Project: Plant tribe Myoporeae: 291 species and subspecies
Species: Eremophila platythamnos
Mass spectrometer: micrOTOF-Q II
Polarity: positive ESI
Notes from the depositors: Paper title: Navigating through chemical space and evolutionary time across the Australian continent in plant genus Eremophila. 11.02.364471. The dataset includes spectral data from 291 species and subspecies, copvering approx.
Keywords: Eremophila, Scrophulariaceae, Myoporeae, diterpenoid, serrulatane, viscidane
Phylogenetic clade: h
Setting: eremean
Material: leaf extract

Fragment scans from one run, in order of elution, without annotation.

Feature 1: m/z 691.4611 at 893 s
strong (>30%): 273.220 301.216 319.224 619.432 620.443 637.445
medium (5-30%): 255.210 274.223 302.221 320.236 601.421 621.448 638.439 655.442

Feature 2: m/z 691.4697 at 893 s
strong (>30%): 255.214 273.220 301.213 619.433 620.427 637.445
medium (5-30%): 274.224 283.198 302.219 319.226 320.229 601.425 638.447 639.447

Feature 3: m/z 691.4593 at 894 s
strong (>30%): 273.220 301.214 319.226 619.432 620.440 637.441
medium (5-30%): 255.209 274.223 283.205 302.218 601.433 602.420 638.435 655.451

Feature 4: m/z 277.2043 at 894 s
strong (>30%): 79.053 91.055 93.070 95.084 107.086 121.102
medium (5-30%): 67.055 69.068 77.039 81.069 105.072 133.100 135.115 149.130

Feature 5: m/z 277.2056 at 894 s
strong (>30%): 79.054 81.070 93.069 107.087 121.100
medium (5-30%): 65.037 67.055 77.040 80.057 91.053 95.084 105.069 109.100 135.117

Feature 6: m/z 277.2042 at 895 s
strong (>30%): 79.054 91.052 93.070 107.085
medium (5-30%): 67.053 69.070 77.037 81.070 95.086 119.083 121.102 133.101 135.117 147.113

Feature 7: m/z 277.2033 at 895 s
strong (>30%): 79.053 93.069 107.086 135.115
medium (5-30%): 67.054 69.071 77.038 81.070 83.083 91.055 95.087 109.102 119.082 121.101

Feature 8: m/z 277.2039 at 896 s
strong (>30%): 79.053 93.069
medium (5-30%): 67.054 69.070 77.038 81.069 91.054 95.086 105.069 107.085 121.100 133.101 135.114 149.128

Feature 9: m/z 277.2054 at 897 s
strong (>30%): 79.053 91.054 93.070 107.085
medium (5-30%): 67.055 77.037 81.069 94.073 95.083 109.103 119.082 121.100 133.099 135.113

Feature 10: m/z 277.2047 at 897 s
strong (>30%): 79.053 93.069 107.085
medium (5-30%): 67.053 69.069 77.042 81.069 91.054 94.071 95.085 105.068 119.084 121.100 135.118

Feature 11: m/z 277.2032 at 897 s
strong (>30%): 79.054 81.070 93.070 107.085 121.102
medium (5-30%): 67.054 77.037 83.086 91.056 95.087 105.071 109.100 133.097 135.115

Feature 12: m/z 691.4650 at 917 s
strong (>30%): 273.221 301.214 319.227
medium (5-30%): 159.117 255.212 256.220 257.228 274.221 277.192 302.217 320.226 619.407 637.454
weak (<5%): 255.290

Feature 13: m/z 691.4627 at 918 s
strong (>30%): 273.220 301.214 319.228
medium (5-30%): 127.110 145.098 244.149 255.208 274.233 299.211 302.226 320.223 337.256 506.785 618.491

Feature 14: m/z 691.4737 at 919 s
strong (>30%): 273.219 301.214 319.226
medium (5-30%): 220.135 255.218 273.288 274.218 302.220 303.223 308.261 320.229 337.257 508.321 636.436

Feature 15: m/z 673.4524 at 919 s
strong (>30%): 655.455 656.454 673.460
medium (5-30%): 163.071 245.202 255.207 273.225 301.217 319.220 331.276 637.437 638.453 656.560 657.463

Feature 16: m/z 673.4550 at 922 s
strong (>30%): 655.456 656.472 673.458
medium (5-30%): 81.066 131.119 145.094 255.209 273.216 274.211 301.216 313.266 318.229 319.225 331.276

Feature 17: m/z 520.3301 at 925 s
strong (>30%): 104.107 184.073
medium (5-30%): 185.075 258.121 348.175
weak (<5%): 105.110 125.105 258.085 502.404

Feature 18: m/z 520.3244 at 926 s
strong (>30%): 104.107 184.072
medium (5-30%): 105.110 245.177 258.109 502.330
weak (<5%): 503.356

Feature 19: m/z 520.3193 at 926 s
strong (>30%): 104.106 184.073
medium (5-30%): 166.065 185.077 293.306
weak (<5%): 105.108 337.250 502.329 502.415

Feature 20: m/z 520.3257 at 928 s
strong (>30%): 104.105 184.072
medium (5-30%): 167.103 185.079 502.339
weak (<5%): 161.134

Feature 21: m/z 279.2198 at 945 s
strong (>30%): 67.053 81.069 95.085
medium (5-30%): 69.069 79.053 82.073 84.044 93.067 96.089 107.087 109.101 121.101 123.117 177.121

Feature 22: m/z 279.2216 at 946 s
strong (>30%): 67.054 81.069 95.086
medium (5-30%): 69.071 79.055 82.070 93.068 96.087 107.084 109.100 111.076 121.102 123.117 135.115

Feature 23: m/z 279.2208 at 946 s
strong (>30%): 67.054 81.069 95.085
medium (5-30%): 68.056 79.054 82.087 83.084 93.068 96.092 107.083 109.100 121.101 123.116 145.098

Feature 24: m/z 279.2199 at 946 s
strong (>30%): 67.054 81.069 95.086
medium (5-30%): 65.036 68.058 69.069 79.053 91.059 93.070 105.069 107.087 109.103 121.101 123.115

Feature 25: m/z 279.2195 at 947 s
strong (>30%): 67.054 81.069 95.084
medium (5-30%): 68.059 69.069 79.053 83.085 93.068 107.083 109.100 123.116 131.085 135.117 149.138

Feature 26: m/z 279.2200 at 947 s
strong (>30%): 67.053 81.069 95.085
medium (5-30%): 69.071 79.052 82.074 93.071 96.088 107.086 109.101 110.103 123.116 135.111 137.127

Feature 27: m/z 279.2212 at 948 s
strong (>30%): 67.054 81.070 95.085
medium (5-30%): 69.071 79.054 82.076 93.070 96.091 107.085 109.101 121.110 123.115 131.088 149.129

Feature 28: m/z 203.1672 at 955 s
strong (>30%): 91.053 105.069 119.084 133.099 147.116
medium (5-30%): 67.054 79.053 81.069 93.069 95.085 107.084 109.102 117.070 161.131

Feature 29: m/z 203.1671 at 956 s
strong (>30%): 91.055 105.069 119.085 147.116
medium (5-30%): 67.054 79.054 81.069 93.071 95.086 107.086 109.102 133.101 145.104 161.132

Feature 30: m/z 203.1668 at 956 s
strong (>30%): 91.054 95.086 105.069 119.085 133.101 147.116
medium (5-30%): 67.053 79.054 81.070 93.070 107.086 109.101 145.100 161.129

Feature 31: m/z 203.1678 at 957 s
strong (>30%): 91.053 105.069 119.085 133.099 147.116
medium (5-30%): 67.053 69.070 79.053 81.069 93.070 95.084 107.085 109.099 145.099

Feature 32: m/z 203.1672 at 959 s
strong (>30%): 91.053 105.070 119.086 133.100 147.116
medium (5-30%): 67.054 79.054 81.070 93.069 95.086 107.084 109.101 121.099 161.133

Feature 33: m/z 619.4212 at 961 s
strong (>30%): 255.205 283.204 301.217 601.425 602.420
medium (5-30%): 145.100 159.114 231.133 245.157 256.206 273.219 284.203 302.220 619.427

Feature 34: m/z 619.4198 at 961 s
strong (>30%): 255.208 273.217 283.205 301.213 601.422 602.426
medium (5-30%): 109.102 145.100 199.147 245.156 284.208 302.215 603.431 619.421

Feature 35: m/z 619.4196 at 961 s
strong (>30%): 255.212 273.220 283.205 301.217 601.420 602.426
medium (5-30%): 109.103 159.118 199.152 245.153 256.213 284.213 302.222 583.403

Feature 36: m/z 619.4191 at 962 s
strong (>30%): 255.208 273.219 283.202 301.217 601.421 602.428
medium (5-30%): 145.100 159.115 231.136 245.157 256.210 274.224 284.208 302.215

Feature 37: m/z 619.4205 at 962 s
strong (>30%): 255.210 273.221 283.204 301.214 601.422 602.427
medium (5-30%): 145.102 159.116 199.150 245.152 256.211 284.208 302.215 603.417

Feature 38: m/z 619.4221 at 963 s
strong (>30%): 255.211 283.203 301.216 601.422 602.420
medium (5-30%): 109.099 145.099 199.149 245.154 273.217 284.207 302.217 603.433 619.428

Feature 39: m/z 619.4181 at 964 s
strong (>30%): 255.209 283.205 301.216 601.421 602.422
medium (5-30%): 131.083 145.103 245.154 256.217 273.218 284.208 302.216 583.412 603.425

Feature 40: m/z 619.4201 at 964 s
strong (>30%): 255.208 273.220 283.205 301.216 601.419 602.423
medium (5-30%): 145.098 199.144 231.140 245.154 256.215 284.213 302.216 619.423

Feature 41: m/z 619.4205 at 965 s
strong (>30%): 255.210 283.205 301.214 601.423 602.421
medium (5-30%): 131.085 145.099 199.147 227.136 245.154 256.212 273.218 284.210 302.228

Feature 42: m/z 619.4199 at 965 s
strong (>30%): 255.211 273.220 283.206 301.217 601.423 602.428
medium (5-30%): 109.101 131.084 231.137 245.158 284.207 302.219 583.415 619.423

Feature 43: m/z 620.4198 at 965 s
strong (>30%): 255.209 273.218 283.204 301.217 601.422 602.425
medium (5-30%): 131.088 145.101 199.147 245.152 256.211 284.211 302.217 620.429

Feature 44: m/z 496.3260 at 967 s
strong (>30%): 104.107 184.072
medium (5-30%): 86.098 185.073 478.330

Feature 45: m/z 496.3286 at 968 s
strong (>30%): 104.106 184.071
medium (5-30%): 105.106 313.286
weak (<5%): 121.098 154.095 185.069 232.162 478.335

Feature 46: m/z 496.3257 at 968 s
strong (>30%): 104.106 184.074
medium (5-30%): 86.095 105.109 166.060 185.076 258.112 478.336
weak (<5%): 79.058 184.133

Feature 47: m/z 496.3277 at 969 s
strong (>30%): 104.106 184.071
medium (5-30%): 86.095 105.105 185.075 258.115 413.227 478.325

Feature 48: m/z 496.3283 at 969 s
strong (>30%): 104.106 184.073
medium (5-30%): 86.096 105.108 185.078 258.103
weak (<5%): 186.137 478.259 478.323 478.410 479.382

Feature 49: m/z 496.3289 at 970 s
strong (>30%): 104.106 184.072
medium (5-30%): 86.096 185.072 478.322
weak (<5%): 224.136 258.106 259.105 313.279

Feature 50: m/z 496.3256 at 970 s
strong (>30%): 104.107 184.072
medium (5-30%): 185.074 478.335
weak (<5%): 60.079 86.097 105.109 181.044 285.126 313.266

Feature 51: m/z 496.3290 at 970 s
strong (>30%): 104.107 184.072
medium (5-30%): 86.094 105.108 185.079 258.112 478.322
weak (<5%): 124.996 313.265 479.342

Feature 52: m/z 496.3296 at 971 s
strong (>30%): 104.105 184.072 496.334
medium (5-30%): 86.096 105.111 185.076 478.325
weak (<5%): 62.058 125.000 258.106 313.266 479.323

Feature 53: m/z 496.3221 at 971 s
strong (>30%): 104.106 184.071
medium (5-30%): 185.078 478.351
weak (<5%): 86.094 107.091 124.998 176.161 239.159 258.106 479.334

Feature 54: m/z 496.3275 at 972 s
strong (>30%): 104.106 184.072
medium (5-30%): 185.076 258.112 478.328
weak (<5%): 86.093 87.095 105.115 125.004 313.271 488.122

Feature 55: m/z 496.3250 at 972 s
strong (>30%): 104.107 184.073
medium (5-30%): 86.095 185.079
weak (<5%): 105.110 258.140 313.264 315.268 478.318

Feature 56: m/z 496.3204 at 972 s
strong (>30%): 104.106 184.072
medium (5-30%): 86.097 478.335
weak (<5%): 105.109 121.101 185.080 258.118 273.245 313.271 479.323

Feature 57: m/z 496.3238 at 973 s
strong (>30%): 104.107 184.073
medium (5-30%): 86.095 478.327
weak (<5%): 105.109 124.998 185.077 258.078 258.130 479.324 480.303

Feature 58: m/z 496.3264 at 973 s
strong (>30%): 104.107 184.072
medium (5-30%): 86.096 105.110 258.118
weak (<5%): 125.014 179.173 185.083 185.126 186.088 313.273 462.377 478.316 479.415

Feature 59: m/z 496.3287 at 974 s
strong (>30%): 104.106 184.073 496.334
medium (5-30%): 86.097 105.108 185.077
weak (<5%): 97.099 125.000 215.194 258.104 313.267 478.337 478.412 479.317

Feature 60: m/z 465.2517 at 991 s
strong (>30%): 147.043
medium (5-30%): 95.082 119.049 131.086 145.113 148.048 149.058 283.209
weak (<5%): 81.030 91.049 165.057 194.130 255.191 431.264

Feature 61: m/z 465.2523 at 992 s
strong (>30%): 147.043
medium (5-30%): 117.071 131.084 145.099 148.047 165.053 177.081 255.209 283.195
weak (<5%): 119.050 135.129 159.125 171.112 301.210

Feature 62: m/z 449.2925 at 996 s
strong (>30%): 256.177 431.294 432.291
medium (5-30%): 85.061 217.184 255.174 413.289 414.278

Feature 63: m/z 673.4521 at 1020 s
strong (>30%): 255.209 273.218 283.203 301.216 302.220 601.419 602.437 619.431
medium (5-30%): 145.103 187.146 245.151 256.205 284.207 620.441

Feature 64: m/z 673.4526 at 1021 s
strong (>30%): 255.207 273.219 283.204 301.216 601.423 602.427 619.434 620.429
medium (5-30%): 131.083 145.102 256.218 274.222 302.215 319.225

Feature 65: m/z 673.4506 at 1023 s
strong (>30%): 255.211 273.221 283.203 301.219 302.219 601.424 602.428 619.433 620.441
medium (5-30%): 109.103 256.211 274.225 284.205 319.220

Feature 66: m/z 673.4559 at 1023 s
strong (>30%): 255.208 273.221 283.206 301.215 601.423 602.437 619.432 620.442
medium (5-30%): 131.084 145.102 199.147 245.148 256.216 302.222

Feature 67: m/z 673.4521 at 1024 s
strong (>30%): 255.208 273.223 283.205 301.215 601.426 602.430 619.430 620.436
medium (5-30%): 145.099 245.156 274.223 284.213 302.220 319.227

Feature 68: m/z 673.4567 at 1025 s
strong (>30%): 255.210 273.221 283.206 301.215 302.218 601.421 602.423 619.438 620.431
medium (5-30%): 145.100 256.213 284.215 319.232 621.432

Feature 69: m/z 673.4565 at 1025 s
strong (>30%): 255.211 273.220 283.205 301.217 601.426 602.425 619.438 620.434
medium (5-30%): 131.085 199.146 274.224 284.212 302.219 319.224

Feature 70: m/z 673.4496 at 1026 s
strong (>30%): 255.210 273.221 283.204 301.216 601.421 602.425 619.435 620.437
medium (5-30%): 131.083 245.153 274.224 284.212 302.219 319.226

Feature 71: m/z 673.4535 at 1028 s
strong (>30%): 255.211 273.221 283.204 301.213 601.420 602.425 619.431 620.434
medium (5-30%): 245.153 256.211 274.221 284.209 302.214 319.228

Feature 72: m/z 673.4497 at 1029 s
strong (>30%): 255.209 273.222 283.205 301.216 601.424 602.426 619.434 620.442
medium (5-30%): 109.101 245.153 256.218 274.222 284.204 302.215

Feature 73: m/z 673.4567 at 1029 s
strong (>30%): 255.210 273.220 283.204 301.215 601.423 602.425 619.433
medium (5-30%): 131.085 145.101 274.227 284.213 302.221 319.224 620.438

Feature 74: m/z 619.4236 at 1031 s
strong (>30%): 255.207 283.207 301.212 601.428 602.422
medium (5-30%): 131.085 145.103 159.115 199.154 245.155 256.214 273.228 302.222 603.434

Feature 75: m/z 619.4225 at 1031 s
strong (>30%): 255.211 283.204 301.216 601.423 602.423
medium (5-30%): 131.088 145.102 159.119 199.145 245.153 246.156 256.218 273.222 302.220

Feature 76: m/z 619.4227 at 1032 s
strong (>30%): 255.209 283.206 301.216 601.421 602.425
medium (5-30%): 145.101 199.150 245.156 273.219 284.203 302.221 573.417 583.407 603.432

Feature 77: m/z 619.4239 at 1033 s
strong (>30%): 255.209 283.204 301.215 601.423 602.422
medium (5-30%): 145.101 199.147 245.152 256.218 273.219 274.222 284.209 302.219 603.420

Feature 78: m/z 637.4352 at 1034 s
strong (>30%): 245.153 255.209 273.219 283.204 301.214 601.426 602.426
medium (5-30%): 131.085 256.212 302.218 583.411 619.431 620.442 637.445

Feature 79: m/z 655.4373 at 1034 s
strong (>30%): 255.210 273.219 283.203 301.216 601.421 602.424
medium (5-30%): 109.102 145.098 245.157 256.214 284.208 302.222 319.225 603.424

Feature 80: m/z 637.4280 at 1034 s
strong (>30%): 245.155 255.211 273.221 283.205 301.217 601.421 602.423
medium (5-30%): 109.100 145.100 189.099 199.147 256.207 284.205 619.440

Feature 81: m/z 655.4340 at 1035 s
strong (>30%): 255.212 273.223 283.203 301.218 601.417 602.428
medium (5-30%): 109.101 199.150 245.152 256.209 274.224 284.206 302.215 603.438

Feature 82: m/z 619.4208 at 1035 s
strong (>30%): 245.155 255.211 273.224 283.205 301.216 601.419 602.429
medium (5-30%): 145.100 199.147 256.215 284.204 302.221 555.408 583.421

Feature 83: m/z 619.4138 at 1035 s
strong (>30%): 245.149 255.211 283.204 301.216 601.423 602.429
medium (5-30%): 145.103 199.149 256.217 273.224 302.223 319.230 583.408 603.439

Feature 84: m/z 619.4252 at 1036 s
strong (>30%): 255.211 273.218 283.206 301.216 601.421 602.420
medium (5-30%): 131.084 145.101 199.146 245.151 246.152 256.211 302.213 583.415

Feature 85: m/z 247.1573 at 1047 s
strong (>30%): 145.102 201.165
medium (5-30%): 67.053 79.054 81.069 93.067 95.087 105.074 107.086 119.086 121.099 131.087 159.116 202.167

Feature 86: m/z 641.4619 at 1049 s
strong (>30%): 179.106 193.123 257.226 285.222 303.231
medium (5-30%): 109.101 201.162 205.123 207.140 219.138 233.153 247.167 258.228 304.233

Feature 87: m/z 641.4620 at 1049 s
strong (>30%): 179.106 193.120 257.226 285.220 303.231
medium (5-30%): 109.101 165.089 201.166 207.138 219.137 247.169 258.229 286.224 304.235

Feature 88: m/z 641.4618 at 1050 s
strong (>30%): 179.107 257.224 285.219 303.232
medium (5-30%): 95.085 193.120 201.162 205.121 207.138 219.136 233.152 247.169 258.230 304.234

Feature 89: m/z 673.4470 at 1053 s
strong (>30%): 255.209 273.218 301.215 302.220 319.227
medium (5-30%): 145.100 245.146 256.204 274.228 299.204 303.239 320.222 603.448 619.388

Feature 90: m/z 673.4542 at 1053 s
strong (>30%): 273.221 301.215 319.226
medium (5-30%): 145.102 187.158 199.146 203.209 217.155 255.206 274.229 283.199 302.217 320.225 603.446

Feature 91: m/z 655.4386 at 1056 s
strong (>30%): 637.447 638.445
medium (5-30%): 131.085 145.104 245.152 255.210 273.216 283.205 301.213 302.238 319.224 601.416 602.430 639.430
